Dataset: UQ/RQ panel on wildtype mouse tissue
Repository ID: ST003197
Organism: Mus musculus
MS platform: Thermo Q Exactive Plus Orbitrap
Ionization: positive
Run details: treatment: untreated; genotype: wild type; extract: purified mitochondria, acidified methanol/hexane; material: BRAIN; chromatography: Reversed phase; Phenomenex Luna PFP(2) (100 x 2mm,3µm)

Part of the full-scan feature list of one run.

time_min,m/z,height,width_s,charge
5.66,817.609,4.3e5,5,1
5.67,812.656,7.6e5,8,1
5.67,795.630,5.6e5,7,1
5.67,833.583,2.8e5,5,1
5.77,944.772,2.9e5,4,1
5.77,893.716,2.4e5,7,-
5.77,894.733,1.6e5,9,-
5.78,871.740,1.8e5,7,1
5.82,909.701,1.9e5,7,1
5.88,796.582,2.1e5,45,-
5.92,996.804,1.4e5,5,1
5.98,920.773,1.9e5,7,1
5.99,906.734,1.7e5,5,1
6.03,862.681,3.5e5,6,1
6.03,861.678,3.0e5,6,-
6.07,896.767,3.3e5,8,1
6.07,870.752,2.2e5,10,-
6.12,758.223,2.1e6,7,1
6.13,871.756,1.5e5,10,-
6.21,972.804,1.5e5,6,1
6.34,880.722,4.7e5,7,1
6.34,863.696,2.6e5,7,1
6.34,885.673,2.1e5,7,1
6.44,922.789,4.3e5,6,1
6.49,896.773,2.3e5,7,1
6.53,898.784,3.5e5,9,1
6.53,903.739,1.7e5,7,1
6.54,919.707,1.5e5,7,1
6.55,872.772,3.4e5,9,1
6.55,877.727,1.6e5,8,1
6.56,846.758,1.4e5,9,1
6.81,612.608,1.7e5,14,-
6.89,640.589,4.2e5,30,1
6.99,610.575,1.7e5,38,1
7.05,900.804,2.7e5,8,1
7.05,612.611,2.4e5,63,1
7.06,905.759,1.7e5,7,1
7.07,921.730,1.5e5,9,1
7.08,874.787,3.7e5,9,1
7.08,879.749,2.6e5,7,1
7.08,895.715,2.3e5,7,1
7.13,832.242,1.3e6,9,1
7.15,848.773,1.9e5,9,1
7.40,638.607,3.2e5,36,1
7.41,668.620,5.5e5,41,1
7.48,696.651,5.1e5,28,1
7.67,902.823,1.4e5,10,1
7.69,666.640,2.3e5,30,-
7.75,876.805,1.6e5,11,1
8.48,906.261,4.7e5,14,1
9.11,668.621,1.6e5,50,-
9.13,696.652,1.4e5,17,-
9.69,808.477,3.3e5,1,-
9.69,879.393,1.7e5,1,-
9.70,608.386,5.4e5,1,1
9.70,812.507,4.7e5,1,1
9.70,652.412,3.3e5,1,1
9.70,696.438,2.0e5,1,1
9.70,786.499,2.0e6,2,1
9.70,802.476,3.7e5,3,-
9.70,613.341,1.7e5,1,1
9.70,828.527,1.7e5,1,-
9.70,818.576,2.4e5,2,-
9.70,793.568,1.9e5,1,-
9.71,840.557,1.4e6,3,1
9.71,788.617,7.1e5,1,-
9.71,859.433,6.8e5,3,1
9.71,769.554,3.0e5,43,-
9.71,804.610,2.3e5,2,-
9.71,980.373,1.8e5,3,1
9.71,812.626,1.7e5,2,-
9.71,889.432,1.7e5,2,1
9.71,792.981,7.8e5,3,2
9.71,809.011,2.4e5,2,1
9.71,809.485,2.2e5,3,-
9.71,784.490,1.4e5,3,-
9.71,778.577,4.5e5,4,1
9.71,820.610,1.9e5,10,-
9.71,814.511,1.8e5,3,-
9.72,796.587,3.1e6,4,1
9.72,821.441,2.7e6,3,1
9.72,820.442,1.3e6,3,-
9.72,900.742,9.2e5,7,-
9.72,821.934,4.5e5,2,-
9.72,926.756,3.7e5,5,1
9.72,803.481,2.7e5,3,-
9.72,820.934,2.3e5,3,-
9.72,655.564,2.1e5,3,-
9.72,854.496,2.0e5,3,-
9.72,897.477,1.6e5,3,-
9.72,833.945,1.5e5,2,-
9.72,828.506,1.5e5,1,-
9.72,896.429,1.5e5,1,-
9.72,805.990,4.2e5,3,-
9.72,753.566,3.3e5,4,-
9.72,834.940,2.8e5,2,1
9.72,852.498,2.1e5,2,-
9.72,804.472,1.6e5,2,-
9.72,764.293,1.5e5,4,-
9.72,960.330,1.5e5,3,-
9.72,901.745,5.2e5,7,1
9.72,970.368,4.7e5,2,1
9.72,777.561,3.1e5,4,-
9.72,834.457,2.9e5,2,1
9.72,824.443,2.6e5,4,-
9.72,969.365,1.9e5,2,-
9.72,839.421,1.7e5,2,2
9.72,837.965,1.5e5,3,-
9.72,822.932,1.4e5,2,-
9.72,895.904,1.4e5,1,-
9.72,853.501,3.0e5,3,-
9.72,732.566,1.5e5,1,-
9.73,861.444,1.8e5,2,-
9.73,842.581,1.7e5,1,-
9.73,804.589,2.3e5,1,-
9.73,852.483,2.2e5,2,-
9.73,828.489,2.1e5,2,-
9.73,947.568,1.9e5,2,1
9.73,704.556,1.7e5,6,-
9.73,623.503,1.5e6,6,1
9.73,847.456,6.9e5,3,-
9.73,702.543,3.8e5,5,1
9.73,806.988,2.6e5,3,-
9.73,867.444,2.4e5,3,1
9.73,784.003,2.3e5,3,1
9.73,869.460,2.1e5,4,-
9.73,886.446,1.8e5,3,-
9.73,764.234,1.8e5,5,-
9.73,805.455,1.6e5,3,-
9.73,794.578,1.4e5,3,1
9.73,764.524,2.7e7,6,1
9.73,728.560,1.1e6,5,1
9.73,754.576,7.5e5,5,1
9.73,752.560,6.8e5,5,-
9.73,894.463,3.5e5,4,1
9.73,857.954,2.1e5,2,1
9.73,873.469,1.6e5,2,1
9.73,825.451,1.5e5,3,-
9.74,746.571,3.0e6,17,1
9.74,649.519,4.5e5,7,1
9.74,605.548,3.1e5,18,1
9.74,770.574,3.0e5,4,-
9.74,816.550,2.8e5,9,1
9.74,764.814,1.9e5,6,1
9.74,772.578,1.8e5,3,-
9.74,828.989,1.8e5,3,2
9.74,944.484,1.7e5,2,1
9.74,861.449,1.6e5,3,1
9.74,744.563,1.5e5,8,-
9.74,845.453,1.5e5,2,-
9.74,891.483,1.4e5,1,-
9.74,848.458,5.5e5,3,1
9.74,885.445,2.7e5,3,-
9.74,731.590,2.2e5,2,-
9.74,794.591,1.6e5,1,-
9.74,856.959,1.6e5,2,-
9.74,852.943,1.5e5,3,-
9.74,874.485,1.4e5,16,-
9.74,790.538,8.5e6,8,1
9.74,857.418,6.0e5,4,1
9.74,893.463,5.0e5,4,-
9.74,846.457,4.8e5,4,-
9.74,892.466,3.3e5,4,-
9.74,870.458,1.9e5,3,1
9.74,865.467,1.8e5,3,-
9.74,732.574,1.7e5,7,-
9.74,864.459,1.6e5,2,-
9.74,839.446,1.6e5,2,-
9.74,883.431,2.6e5,4,-
9.74,884.421,2.3e5,1,-
9.74,764.748,1.7e5,5,-
9.75,829.496,1.4e5,1,-
9.76,832.589,4.3e5,46,-
9.76,787.626,2.1e5,7,-
9.76,834.604,1.7e6,10,1
9.76,806.573,2.0e6,18,1
9.76,788.631,8.3e5,6,1
9.76,786.603,5.0e5,16,-
9.76,762.611,4.8e5,10,1
9.76,793.560,3.3e5,9,-
9.76,784.591,2.7e5,16,-
9.76,833.596,2.5e5,11,-
9.76,809.592,1.5e5,15,-
9.77,787.501,1.7e5,1,-
9.78,787.480,2.0e5,2,-
9.80,839.560,1.9e5,15,-
9.80,813.543,6.5e5,30,-
9.80,788.619,5.9e5,12,-
9.81,836.542,5.0e6,15,-
9.81,838.551,8.4e5,15,-
9.82,837.546,2.7e6,15,-
9.82,812.530,1.3e6,36,-
9.82,858.522,2.1e5,4,-
9.82,770.519,1.6e5,2,-
9.82,890.628,1.5e5,15,-
9.83,854.412,3.1e5,7,-
9.84,856.413,2.3e5,8,-
9.84,787.501,1.6e5,2,-
9.84,855.414,1.5e5,7,-
9.85,814.549,2.6e5,4,-
